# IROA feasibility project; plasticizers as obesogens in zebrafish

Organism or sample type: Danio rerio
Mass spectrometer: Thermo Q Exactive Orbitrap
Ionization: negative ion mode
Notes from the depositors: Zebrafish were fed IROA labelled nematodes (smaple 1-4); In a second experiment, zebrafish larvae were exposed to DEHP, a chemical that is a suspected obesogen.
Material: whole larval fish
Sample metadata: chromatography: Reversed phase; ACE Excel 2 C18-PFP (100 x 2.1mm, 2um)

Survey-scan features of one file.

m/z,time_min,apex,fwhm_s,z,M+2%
210.052,6.86,2.8e4,60,-,-
236.042,6.86,3.3e4,2,-,-
238.058,6.87,2.3e4,2,-,-
242.114,6.88,3.8e4,3,-,-
115.051,6.88,2.0e4,9,-,-
230.114,6.89,7.5e4,2,-,-
222.096,6.89,3.1e4,2,-,-
135.020,6.89,2.7e4,57,-,-
155.046,6.89,6.2e4,85,-,-
110.024,6.89,5.0e4,91,-,-
92.007,6.90,8.0e4,7,-,-
91.030,6.90,2.5e4,24,-,-
99.019,6.90,1.1e5,13,-,-
97.040,6.90,6.9e4,100,-,-
182.057,6.90,4.1e4,62,-,-
128.035,6.90,3.5e4,60,-,-
145.025,6.90,3.3e4,60,-,-
137.036,6.91,1.1e5,87,1,-
137.047,6.91,2.0e4,47,-,-
127.040,6.91,8.2e4,2,-,-
170.057,6.91,2.9e4,67,-,-
570.134,6.93,1.2e5,2,1,-
235.071,6.93,5.7e4,2,-,-
111.020,6.93,1.3e5,103,1,-
302.050,6.93,2.9e4,2,-,-
157.051,6.93,2.1e4,2,-,-
89.024,6.94,4.2e4,29,-,-
92.025,6.95,1.1e5,22,-,-
237.086,6.95,9.8e4,2,-,-
304.067,6.95,6.2e4,2,1,-
156.041,6.95,3.8e4,81,-,-
293.115,6.96,5.8e4,2,1,-
226.928,6.96,2.5e4,54,-,-
78.958,6.96,2.3e4,59,-,-
554.139,6.97,1.1e5,2,1,-
89.075,6.97,3.4e4,1,-,-
88.899,6.97,3.4e4,4,-,-
416.583,6.98,4.3e4,2,2,-
258.110,6.99,3.1e4,2,-,-
530.129,7.00,6.9e4,2,1,-
384.078,7.00,1.3e5,2,1,-
235.070,7.00,4.7e4,2,-,-
424.041,7.00,3.4e4,2,-,-
352.042,7.00,2.8e4,1,-,-
406.061,7.00,2.2e4,2,-,-
259.129,7.00,2.2e4,2,-,-
231.087,7.02,3.8e4,2,-,-
166.051,7.02,3.4e4,2,-,-
108.020,7.03,8.3e4,101,-,-
92.007,7.03,7.6e4,2,-,-
150.031,7.03,4.0e4,63,-,-
89.075,7.03,4.1e4,2,-,-
167.032,7.04,6.7e4,2,-,-
213.038,7.04,3.5e4,2,-,-
229.002,7.04,2.9e4,2,-,-
88.899,7.04,3.8e4,3,-,-
171.012,7.04,2.9e4,2,-,-
235.020,7.05,2.3e4,2,-,-
217.962,7.07,2.2e4,66,-,-
92.007,7.07,7.3e4,8,-,-
96.009,7.07,5.4e4,30,-,-
155.991,7.07,4.6e4,92,-,-
162.839,7.07,3.4e4,44,-,-
129.056,7.09,9.3e4,2,1,-
197.043,7.09,2.5e4,2,-,-
221.093,7.10,5.6e4,2,-,-
99.019,7.10,9.5e4,21,-,-
199.007,7.10,2.8e4,22,-,-
227.104,7.10,2.0e4,2,-,-
160.842,7.11,3.3e4,62,-,-
171.067,7.11,2.2e4,2,-,-
185.045,7.11,2.1e4,2,-,-
197.963,7.11,2.0e4,24,-,-
139.051,7.11,3.7e4,66,-,-
107.025,7.12,1.1e5,74,-,-
89.075,7.13,3.8e4,3,-,-
121.041,7.14,3.8e4,83,-,-
89.010,7.14,3.3e4,2,-,-
88.899,7.15,3.0e4,3,-,-
176.046,7.16,2.3e4,48,-,-
95.025,7.17,5.8e4,25,-,-
231.087,7.18,4.4e4,2,-,-
545.126,7.18,1.0e5,2,1,-
95.025,7.19,5.6e4,2,-,-
92.025,7.20,1.0e5,8,-,-
92.007,7.21,7.1e4,3,-,-
189.077,7.22,2.6e4,3,-,-
91.030,7.22,2.5e4,27,-,-
219.088,7.23,7.2e4,2,-,-
144.066,7.24,4.8e4,4,-,-
89.024,7.24,4.3e4,93,-,-
228.034,7.24,2.2e4,2,-,-
92.007,7.26,6.9e4,1,-,-
95.024,7.26,5.1e4,3,-,-
88.966,7.26,2.8e4,3,-,-
89.075,7.26,2.5e4,2,-,-
88.899,7.26,2.0e4,2,-,-
129.976,7.26,3.1e4,35,-,-
84.028,7.26,2.4e4,43,-,-
89.010,7.27,2.8e4,8,-,-
201.077,7.28,3.4e4,4,-,-
231.087,7.28,5.0e4,2,-,-
219.893,7.28,2.0e4,6,-,-
164.957,7.29,6.5e4,92,-,-
245.103,7.30,6.5e4,2,-,-
673.269,7.30,2.0e4,2,-,-
143.071,7.31,1.5e5,2,1,-
187.061,7.31,1.2e5,2,1,-
189.984,7.31,2.9e4,3,-,-
255.048,7.31,2.4e4,2,-,-
157.051,7.32,2.0e4,3,-,-
378.919,7.33,2.6e4,39,-,-
92.007,7.33,7.3e4,5,-,-
92.025,7.34,9.1e4,1,-,-
182.921,7.34,2.5e4,4,-,-
316.947,7.34,2.1e4,23,-,-
89.010,7.35,3.0e4,6,-,-
245.103,7.35,7.0e4,2,-,-
120.020,7.35,2.1e4,48,-,-
136.863,7.36,1.3e5,4,-,-
125.900,7.36,5.9e4,12,-,-
180.923,7.36,3.3e4,4,-,-
241.084,7.36,2.8e4,2,-,-
232.915,7.36,2.5e4,53,-,-
123.902,7.37,9.9e4,13,-,-
114.936,7.37,4.2e4,5,-,-
116.934,7.37,2.1e4,5,-,-
154.062,7.37,3.0e4,92,-,-
112.040,7.38,2.1e4,60,-,-
88.966,7.38,2.2e4,3,-,-
98.036,7.38,2.0e4,63,-,-
92.025,7.38,9.7e4,3,-,-
178.036,7.38,2.4e4,2,-,-
205.073,7.38,2.3e4,4,-,-
430.059,7.39,1.2e5,2,1,-
234.063,7.39,9.1e4,2,-,-
92.007,7.39,7.5e4,3,-,-
126.031,7.39,5.5e4,78,-,-
357.080,7.39,5.0e4,2,-,-
673.130,7.39,3.6e4,1,-,-
194.056,7.39,3.6e4,56,-,-
124.028,7.39,3.1e4,82,-,-
392.094,7.39,2.5e4,2,-,-
294.607,7.39,2.5e4,2,-,-
379.100,7.39,2.5e4,2,-,-
162.031,7.39,2.2e4,31,-,-
414.043,7.39,2.1e4,2,-,-
408.076,7.39,1.5e5,2,1,-
352.043,7.39,1.4e5,2,1,29
235.071,7.39,1.3e5,2,1,-
406.061,7.39,1.3e5,2,1,-
395.095,7.39,8.5e4,2,1,-
386.095,7.39,5.9e4,2,1,-
392.062,7.39,5.7e4,2,-,-
679.144,7.39,4.1e4,1,1,-
293.556,7.39,3.0e4,2,-,-
82.029,7.39,2.8e4,68,-,-
433.120,7.39,2.4e4,2,-,-
207.040,7.39,2.1e4,2,-,-
89.010,7.39,2.1e4,13,-,-
498.046,7.39,2.0e4,2,-,-
492.029,7.40,7.3e4,2,-,-
206.068,7.40,2.2e4,2,-,-
468.030,7.40,1.9e4,2,-,-
123.056,7.40,2.6e4,41,-,-
191.057,7.40,2.1e4,56,-,-
166.062,7.41,3.9e4,81,-,-
313.099,7.41,2.1e4,2,-,-
161.046,7.41,2.0e4,47,-,-
278.114,7.43,2.1e4,2,-,-
92.025,7.44,9.0e4,3,-,-
199.061,7.44,2.6e4,3,-,-
91.030,7.44,2.2e4,4,-,-
114.990,7.45,3.0e4,74,-,-
180.923,7.45,2.3e4,14,-,-
88.966,7.45,2.1e4,3,-,-
178.948,7.46,5.6e4,80,-,-
263.113,7.48,2.2e4,3,-,-
217.108,7.48,3.2e4,3,-,-
383.155,7.48,2.6e4,2,-,-
221.093,7.49,7.1e4,2,1,-
88.965,7.50,2.1e4,4,-,-
146.939,7.50,1.1e5,132,-,-
160.842,7.50,3.0e4,13,-,-
372.902,7.51,2.0e4,14,-,-
310.930,7.53,5.6e4,14,-,-
180.973,7.53,1.5e5,81,-,-
214.082,7.53,8.6e4,3,-,-
175.959,7.53,7.9e4,80,-,-
231.087,7.53,6.6e4,2,-,-
208.061,7.53,3.7e4,2,-,-
232.915,7.53,2.6e4,14,-,-
169.051,7.54,4.9e4,2,-,-
242.114,7.54,4.4e4,3,-,-
225.038,7.54,2.5e4,2,-,-
234.096,7.54,2.3e4,2,-,-
226.928,7.54,2.2e4,14,-,-
125.061,7.54,2.2e4,2,-,-
190.928,7.56,1.3e5,117,-,-
304.914,7.56,6.5e4,14,-,-
